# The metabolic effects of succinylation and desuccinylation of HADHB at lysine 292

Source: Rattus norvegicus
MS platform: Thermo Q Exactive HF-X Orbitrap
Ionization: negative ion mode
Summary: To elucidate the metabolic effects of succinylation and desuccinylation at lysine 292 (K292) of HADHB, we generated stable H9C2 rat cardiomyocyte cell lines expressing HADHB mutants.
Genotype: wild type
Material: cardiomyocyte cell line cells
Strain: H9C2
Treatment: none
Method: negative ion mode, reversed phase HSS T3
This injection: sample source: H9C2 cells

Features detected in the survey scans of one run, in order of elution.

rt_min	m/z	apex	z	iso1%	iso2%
5.02	297.4432	7.8e5	-	-	-
5.02	209.0666	4.7e5	-	-	-
5.03	163.0917	8.2e5	-	-	-
5.03	462.2971	5.0e5	-	-	-
5.03	355.0647	5.0e5	-	-	-
5.03	280.9822	4.7e5	-	-	-
5.04	217.0023	3.3e6	-	-	-
5.04	586.2407	1.7e6	-	-	-
5.04	223.0183	1.3e6	-	-	-
5.04	501.2141	9.4e5	-	-	-
5.04	122.0236	9.4e5	-	-	-
5.04	167.1067	4.8e5	-	-	-
5.04	144.9605	4.6e5	-	-	-
5.06	158.0601	2.8e6	-	-	-
5.06	160.0516	2.5e6	-	-	-
5.06	148.0152	1.9e6	-	-	-
5.06	192.9445	1.8e6	-	-	-
5.06	257.0585	1.4e6	-	-	-
5.06	163.0393	6.3e5	-	-	-
5.06	259.0543	5.4e5	-	-	-
5.06	272.0886	5.2e5	-	-	-
5.07	195.1015	3.3e6	-	-	-
5.07	357.2219	3.3e6	1	21	-
5.07	227.1288	2.8e6	1	14	-
5.07	127.0756	2.0e6	-	-	-
5.07	269.0879	1.3e6	-	-	-
5.07	267.1227	8.5e5	-	-	-
5.07	153.1276	7.9e5	-	-	-
5.07	151.0503	7.7e5	-	-	-
5.07	191.0709	7.4e5	-	-	-
5.07	116.0422	6.7e5	-	-	-
5.07	159.0444	5.6e5	-	-	-
5.07	93.0336	5.5e5	-	-	-
5.07	155.1066	5.0e5	-	-	-
5.07	180.0659	4.6e5	-	-	-
5.08	287.1509	2.8e6	-	-	-
5.08	377.0361	1.3e6	-	-	-
5.08	237.1109	1.2e6	-	-	-
5.08	316.1582	1.1e6	-	-	-
5.08	262.1707	8.6e5	-	-	-
5.08	347.2431	7.7e5	-	-	-
5.08	152.0016	6.7e5	-	-	-
5.08	515.2901	6.5e5	-	-	-
5.08	525.3489	5.5e5	-	-	-
5.08	510.2851	5.0e5	-	-	-
5.09	181.9731	2.2e6	-	-	-
5.09	164.0167	1.6e6	-	-	-
5.09	181.0858	6.0e5	-	-	-
5.09	108.9009	4.8e5	-	-	-
5.11	386.2110	5.9e6	1	23	-
5.11	524.2461	2.4e6	-	-	-
5.11	348.1442	8.7e5	-	-	-
5.11	282.9658	6.1e5	-	-	-
5.11	329.6489	5.3e5	-	-	-
5.11	221.1286	4.5e5	-	-	-
5.12	154.9895	2.5e6	-	-	-
5.12	187.1335	1.6e6	-	-	-
5.12	634.2676	1.2e6	-	-	-
5.12	253.0530	6.2e5	-	-	-
5.12	345.1492	6.2e5	-	-	-
5.12	291.1243	6.1e5	-	-	-
5.12	302.5328	5.5e5	-	-	-
5.12	108.0444	5.1e5	-	-	-
5.12	316.9786	4.9e5	-	-	-
5.13	155.0009	2.2e6	-	-	-
5.13	139.0753	2.0e6	-	-	-
5.14	149.0597	5.7e6	1	10	-
5.14	464.1845	1.9e6	-	-	-
5.14	293.0963	9.7e5	-	-	-
5.16	415.0654	1.3e6	-	-	-
5.16	178.0263	1.2e6	-	-	-
5.16	570.1976	1.0e6	-	-	-
5.16	379.0426	9.4e5	-	-	-
5.16	510.2913	5.6e5	-	-	-
5.17	514.2813	2.8e6	1	29	-
5.17	508.1755	1.3e6	-	-	-
5.17	254.0303	1.1e6	-	-	-
5.17	434.1305	7.4e5	-	-	-
5.17	280.6219	7.2e5	-	-	-
5.17	126.9944	5.2e5	-	-	-
5.18	324.1780	5.6e6	1	21	-
5.18	340.1526	4.4e6	1	14	-
5.18	300.1350	2.9e6	-	-	-
5.18	362.1349	1.4e6	-	-	-
5.18	313.1109	8.3e5	-	-	-
5.18	342.1001	7.4e5	-	-	-
5.18	545.2687	7.1e5	-	-	-
5.18	212.9269	6.4e5	-	-	-
5.18	243.1586	5.5e5	-	-	-
5.18	282.2514	5.4e5	-	-	-
5.18	161.0365	4.6e5	-	-	-
5.18	279.2317	4.5e5	-	-	-
5.19	264.1572	3.5e6	-	-	-
5.19	225.1486	2.9e6	-	-	-
5.19	207.1023	6.5e5	-	-	-
5.19	224.1654	6.2e5	-	-	-
5.19	257.1756	5.5e5	-	-	-
5.19	354.1900	5.0e5	-	-	-
5.19	162.8924	4.6e5	-	-	-
5.21	173.1170	6.2e6	1	10	-
5.21	379.1318	1.7e6	-	-	-
5.21	336.1274	1.4e6	-	-	-
5.21	335.1766	1.2e6	-	-	-
5.21	247.0972	1.2e6	-	-	-
5.21	317.1594	8.3e5	-	-	-
5.21	498.1680	8.2e5	-	-	-
5.22	201.1483	4.2e6	-	-	-
5.22	283.1546	8.5e5	-	-	-
5.22	283.1170	6.2e5	-	-	-
5.22	156.0657	6.1e5	-	-	-
5.23	221.1180	7.1e5	-	-	-
5.23	88.0110	6.4e5	-	-	-
5.23	525.3037	6.3e5	-	-	-
5.24	401.0856	6.6e6	1	20	-
5.24	450.1718	1.8e6	-	-	-
5.24	271.1182	1.2e6	-	-	-
5.24	258.1528	1.0e6	-	-	-
5.24	210.9301	7.8e5	-	-	-
5.24	297.4432	4.8e5	-	-	-
5.26	227.1283	2.9e6	-	-	-
5.26	558.2284	2.7e6	1	32	-
5.26	410.1618	9.3e5	-	-	-
5.26	183.1381	7.2e5	-	-	-
5.26	157.0497	6.7e5	-	-	-
5.26	278.1230	5.1e5	-	-	-
5.26	505.2067	5.1e5	-	-	-
5.27	255.0548	1.8e6	-	-	-
5.27	165.0545	1.4e6	-	-	-
5.27	219.0658	9.9e5	-	-	-
5.27	294.1125	7.9e5	-	-	-
5.27	89.0299	5.3e5	-	-	-
5.27	116.9371	5.1e5	-	-	-
5.27	140.0343	4.7e5	-	-	-
5.28	329.2326	2.5e6	1	20	-
5.28	241.1078	1.4e6	-	-	-
5.28	165.0740	7.1e5	-	-	-
5.28	166.0860	7.1e5	-	-	-
5.28	136.8616	5.2e5	-	-	-
5.28	501.2804	4.6e5	-	-	-
5.29	267.1600	2.0e6	-	-	-
5.29	195.8101	1.4e6	-	-	-
5.29	290.1964	1.1e6	-	-	-
5.29	199.8044	1.0e6	-	-	-
5.29	98.0237	6.9e5	-	-	-
5.29	257.8185	5.3e5	-	-	-
5.29	255.1226	5.0e5	-	-	-
5.31	231.0636	4.1e6	-	-	-
5.31	171.9795	2.2e6	-	-	-
5.31	556.2153	1.8e6	1	26	-
5.31	197.8075	1.8e6	-	-	-
5.31	344.1887	1.7e6	1	27	-
5.31	207.0191	7.4e5	-	-	-
5.32	267.1229	4.3e6	-	-	-
5.32	338.1781	4.0e6	1	26	-
5.32	301.0048	1.8e6	-	-	-
5.32	309.1006	8.6e5	-	-	-
5.32	510.2851	7.8e5	-	-	-
5.32	200.1368	7.7e5	-	-	-
5.32	242.1603	4.7e5	-	-	-
5.33	378.9926	5.5e5	-	-	-
5.33	336.9824	5.3e5	-	-	-
5.34	232.9742	2.4e6	-	-	-
5.34	245.0791	1.9e6	-	-	-
5.34	162.8383	1.0e6	-	-	-
5.34	127.1118	7.1e5	-	-	-
5.34	302.0955	6.7e5	-	-	-
5.34	133.0131	6.3e5	-	-	-
5.34	260.1286	4.8e5	-	-	-
5.36	160.8413	1.1e6	-	-	-
5.36	251.0941	9.8e5	-	-	-
5.36	146.9650	7.3e5	-	-	-
5.36	168.0294	6.1e5	-	-	-
5.36	817.5776	5.0e5	-	-	-
5.37	207.1385	5.0e6	1	19	-
5.37	239.1286	2.5e6	-	-	-
5.37	195.1382	1.1e6	-	-	-
5.37	152.0016	6.4e5	-	-	-
5.37	97.0285	6.2e5	-	-	-
5.37	129.0602	5.4e5	-	-	-
5.37	315.1260	5.4e5	-	-	-
5.37	223.0169	5.3e5	-	-	-
5.37	485.6820	4.9e5	-	-	-
5.37	283.2824	4.7e5	-	-	-
5.38	291.1238	4.2e6	1	22	-
5.38	285.1264	2.9e6	1	17	-
5.38	326.1410	2.4e6	-	-	-
5.38	488.2444	1.8e6	1	26	-
5.38	261.1136	1.5e6	-	-	-
5.38	273.1274	1.3e6	-	-	-
5.38	280.1131	1.2e6	-	-	-
5.38	218.9613	1.1e6	-	-	-
5.38	342.1137	9.7e5	-	-	-
5.38	257.1389	9.0e5	-	-	-
5.38	179.0341	8.1e5	-	-	-
5.38	220.9584	6.4e5	-	-	-
5.38	177.9119	6.2e5	-	-	-
5.38	192.9577	5.6e5	-	-	-
5.38	409.1528	5.3e5	-	-	-
5.38	111.0439	5.0e5	-	-	-
5.38	308.9563	4.9e5	-	-	-
